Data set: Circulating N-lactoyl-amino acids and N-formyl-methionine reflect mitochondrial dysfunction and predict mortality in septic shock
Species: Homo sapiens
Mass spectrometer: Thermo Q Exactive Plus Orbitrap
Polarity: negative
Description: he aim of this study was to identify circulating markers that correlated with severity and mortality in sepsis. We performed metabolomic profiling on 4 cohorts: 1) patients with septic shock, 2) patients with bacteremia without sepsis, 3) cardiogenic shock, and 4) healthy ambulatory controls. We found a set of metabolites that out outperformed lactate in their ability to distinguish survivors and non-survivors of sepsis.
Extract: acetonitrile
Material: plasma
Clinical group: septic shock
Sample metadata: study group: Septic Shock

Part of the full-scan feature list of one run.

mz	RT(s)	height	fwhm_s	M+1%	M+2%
300.004	420	3.8e4	10	-	-
341.999	421	4.3e5	45	-	-
91.030	421	2.3e5	10	-	-
253.032	421	9.0e4	26	-	-
137.036	421	8.5e4	92	-	-
141.011	421	6.4e4	15	-	-
158.989	421	5.1e4	73	-	-
143.035	421	4.3e4	116	-	-
313.172	423	6.5e4	6	-	-
307.151	423	4.8e4	6	-	-
300.991	424	1.4e5	21	-	-
569.054	424	4.7e4	10	-	-
575.071	424	4.6e4	12	-	-
553.089	424	4.3e4	10	-	-
613.018	424	3.4e4	7	-	-
260.998	425	4.7e5	20	8	9
343.002	425	1.1e5	21	-	-
191.110	425	1.1e5	5	-	-
151.984	425	7.6e4	25	-	-
382.994	425	4.7e4	25	-	-
185.076	425	4.7e4	121	-	-
591.036	425	4.5e4	9	-	-
74.007	425	4.3e4	6	-	-
358.975	425	3.7e4	58	-	-
425.005	425	3.7e4	14	-	-
94.981	426	4.2e5	9	-	-
120.012	426	3.5e5	22	-	-
240.015	426	5.0e4	24	-	-
276.972	426	4.6e4	22	-	-
302.052	426	4.5e4	5	-	-
102.056	426	3.5e4	222	-	-
116.928	427	3.0e5	18	-	-
320.062	427	1.2e5	5	-	-
734.699	430	3.3e4	14	-	-
700.712	431	5.3e4	7	77	-
119.035	432	6.2e5	12	-	-
100.986	432	2.6e5	291	-	-
733.698	432	3.2e4	12	-	-
722.707	434	2.0e5	11	71	-
141.023	434	3.7e4	33	-	-
368.059	435	1.2e5	14	-	-
191.051	435	4.1e4	8	-	-
282.948	435	3.7e4	36	-	-
203.068	436	3.9e4	45	-	-
85.004	437	2.8e5	136	-	-
190.931	437	8.3e4	6	-	-
141.011	437	4.1e4	24	-	-
147.030	440	3.5e5	149	-	-
448.989	440	8.1e4	55	-	-
273.891	440	3.5e4	45	-	-
141.012	440	3.2e4	22	-	-
73.030	441	5.5e5	98	-	-
425.081	441	1.0e5	13	17	-
190.933	444	5.8e4	10	-	-
145.014	445	6.5e4	130	-	-
141.012	446	3.3e4	20	-	-
260.125	448	4.9e4	9	-	-
116.928	449	5.3e5	21	-	-
191.108	449	6.4e4	11	-	-
274.141	449	5.2e4	10	-	-
171.066	449	4.8e4	122	-	-
165.019	453	2.6e5	96	-	-
270.943	453	5.1e4	66	-	-
180.952	453	3.9e4	62	-	-
201.136	454	3.5e5	13	10	-
283.139	454	3.6e4	13	-	-
352.946	454	3.5e4	52	-	-
223.117	455	3.8e4	13	-	-
302.948	458	6.0e4	48	-	-
368.976	458	4.2e4	52	-	-
167.021	459	1.2e5	92	-	-
246.981	460	2.9e5	69	-	-
262.955	460	1.2e5	68	-	-
286.974	460	1.0e5	67	-	-
295.004	460	8.7e4	72	-	-
116.972	460	5.2e4	48	-	-
144.975	460	4.5e4	271	-	-
204.913	460	4.2e4	61	-	-
328.984	462	1.2e5	64	-	-
164.978	462	4.1e4	119	-	-
220.945	467	1.2e5	58	-	-
200.986	467	8.9e4	51	-	-
183.035	467	3.3e4	63	-	-
278.986	467	3.2e4	165	-	-
183.016	468	4.8e4	91	-	-
181.009	469	5.8e5	283	-	-
364.961	469	8.4e4	45	-	-
345.015	469	6.4e4	48	-	-
114.980	471	5.5e4	291	-	-
310.978	471	4.9e4	56	-	-
204.970	473	2.0e5	69	-	-
298.931	473	9.4e4	37	-	-
196.983	473	5.4e4	232	-	-
116.928	475	6.4e5	71	-	-
263.012	475	1.2e5	72	-	-
455.007	475	5.8e4	69	-	-
380.935	475	5.7e4	32	-	-
344.958	475	5.5e4	50	-	-
410.987	475	4.0e4	48	-	-
332.961	475	3.3e4	43	-	-
282.958	476	1.9e5	40	-	-
182.988	476	5.2e4	119	-	-
278.932	477	3.2e4	27	-	-
220.887	478	3.2e4	57	-	-
187.120	480	1.3e5	13	-	-
256.961	480	3.1e4	81	-	-
213.086	482	1.9e5	12	-	-
292.946	482	7.0e4	84	-	-
196.054	482	3.9e4	92	-	-
397.047	482	3.9e4	10	-	-
277.089	483	1.5e5	15	-	-
375.066	483	9.5e4	12	-	-
171.075	483	7.2e4	26	-	-
285.154	483	5.1e4	9	-	-
419.114	483	4.7e4	12	-	-
105.019	483	3.3e4	102	-	-
255.107	485	5.9e5	16	10	-
195.086	485	2.2e5	15	-	-
271.081	485	1.4e5	16	-	-
337.111	485	1.2e5	15	-	-
369.198	485	1.1e5	11	-	-
327.176	485	7.5e4	10	-	-
251.041	485	6.5e4	33	-	-
359.092	485	5.6e4	11	-	-
299.073	485	4.3e4	11	-	-
451.201	485	3.7e4	10	-	-
278.000	485	3.4e4	83	-	-
305.048	486	2.9e5	20	-	-
347.216	486	5.7e4	11	-	-
221.030	486	3.2e4	45	-	-
293.063	487	1.9e5	16	-	-
174.102	487	5.7e4	15	-	-
145.091	487	5.3e4	10	-	-
189.124	487	5.1e4	10	-	-
156.078	487	4.3e4	15	-	-
253.078	487	4.0e4	31	-	-
147.041	487	3.8e4	37	-	-
195.051	488	5.3e5	115	-	-
146.046	488	1.2e5	181	-	-
341.192	488	1.2e5	12	-	-
107.045	488	1.2e5	76	-	-
299.170	488	1.1e5	18	-	-
391.040	488	4.2e4	12	-	-
95.980	488	4.0e4	115	-	-
154.062	490	7.1e5	27	7	-
135.030	490	5.4e5	118	-	-
179.056	490	2.0e5	109	-	-
313.089	490	9.4e4	13	-	-
361.111	490	4.1e4	13	-	-
294.179	490	4.0e4	51	-	-
423.195	490	3.8e4	11	-	-
333.079	490	3.7e4	10	-	-
122.036	490	3.7e4	109	-	-
193.035	490	3.2e4	63	-	-
319.063	491	8.0e5	16	11	7
159.114	491	6.1e5	9	8	-
182.032	491	4.9e5	96	-	-
227.101	491	2.7e5	26	-	-
185.091	491	2.0e5	17	8	11
313.186	491	1.6e5	13	17	-
146.095	491	1.0e5	13	-	-
118.051	491	7.5e4	62	-	-
331.100	491	6.4e4	13	-	-
229.080	491	6.4e4	15	-	-
139.026	491	5.8e4	85	-	-
309.104	491	5.3e4	18	-	-
203.057	491	4.0e4	21	-	-
197.093	491	3.7e4	27	-	-
132.080	491	3.7e4	17	-	-
131.077	491	3.3e4	18	-	-
325.161	491	3.3e4	15	-	-
149.045	491	3.2e4	101	-	-
265.057	492	2.0e5	18	-	-
267.094	492	1.2e5	16	-	-
104.036	492	5.0e4	66	-	-
247.166	492	4.5e4	11	-	-
243.075	492	4.0e4	20	-	-
241.086	492	3.8e4	18	-	-
369.042	492	3.3e4	24	-	-
178.072	492	3.1e4	53	-	-
163.025	493	6.0e4	159	-	-
145.103	493	5.9e4	15	-	-
349.097	493	4.1e4	18	-	-
114.936	494	3.3e4	228	-	-
347.060	496	7.5e4	21	-	-
411.043	496	4.5e4	105	-	-
397.041	496	4.1e4	20	-	-
72.993	497	8.6e4	472	-	-
131.035	497	7.5e4	329	-	-
333.066	498	4.0e4	21	-	-
190.930	499	3.3e4	10	-	-
433.026	501	3.9e4	47	-	-
161.093	502	3.2e4	25	-	-
191.011	503	1.2e5	17	-	-
250.981	504	4.4e4	79	-	-
233.924	506	4.4e4	74	-	-
286.911	513	6.1e4	40	-	-
173.129	514	6.6e4	11	-	-
313.931	514	4.4e4	34	-	-
123.902	514	3.6e4	246	-	-
